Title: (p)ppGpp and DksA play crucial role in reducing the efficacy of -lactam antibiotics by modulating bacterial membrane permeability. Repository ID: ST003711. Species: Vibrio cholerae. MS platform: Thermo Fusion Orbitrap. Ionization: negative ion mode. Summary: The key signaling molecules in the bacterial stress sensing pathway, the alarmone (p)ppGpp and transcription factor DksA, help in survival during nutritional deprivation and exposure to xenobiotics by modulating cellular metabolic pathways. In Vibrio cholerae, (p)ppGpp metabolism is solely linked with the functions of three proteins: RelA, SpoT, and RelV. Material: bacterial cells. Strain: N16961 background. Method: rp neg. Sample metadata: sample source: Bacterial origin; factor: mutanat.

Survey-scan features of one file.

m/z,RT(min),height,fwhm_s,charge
327.8774,3.12,3.0e3,9,-
90.9523,3.12,2.8e3,18,-
164.8954,3.12,2.6e3,23,-
207.9187,3.15,1.6e4,340,-
670.1649,3.15,9.0e3,27,-
218.0671,3.15,8.5e3,9,-
337.0444,3.15,6.0e3,11,-
232.9351,3.15,5.8e3,186,-
595.6637,3.15,5.7e3,16,-
172.0615,3.15,3.2e3,25,-
129.8671,3.15,2.5e3,32,-
137.8989,3.18,7.3e3,25,-
165.8439,3.18,5.8e3,55,-
357.8730,3.18,4.4e3,60,-
291.8837,3.18,4.2e3,37,-
304.8695,3.18,3.0e3,16,-
307.8907,3.21,1.6e4,99,-
91.0141,3.21,1.4e4,14,-
114.9896,3.21,5.9e3,73,-
157.8629,3.21,5.4e3,65,-
235.9087,3.21,4.9e3,39,-
330.8993,3.21,4.7e3,117,-
278.8534,3.21,3.9e3,19,-
296.9477,3.21,3.8e3,28,-
156.8947,3.21,3.5e3,12,-
316.8747,3.21,3.2e3,25,-
307.8562,3.24,1.7e4,96,-
210.9497,3.24,1.0e4,19,-
213.1245,3.24,6.7e3,9,-
282.8802,3.24,4.6e3,16,-
443.8310,3.24,4.5e3,12,-
334.8804,3.24,4.4e3,14,-
300.9024,3.24,3.9e3,34,-
393.8499,3.24,3.9e3,48,-
91.0547,3.24,3.3e3,23,-
124.8944,3.24,3.3e3,39,-
479.8687,3.24,2.8e3,16,-
360.8578,3.24,2.4e3,28,-
269.9066,3.27,5.0e3,96,-
262.9119,3.27,4.7e3,65,-
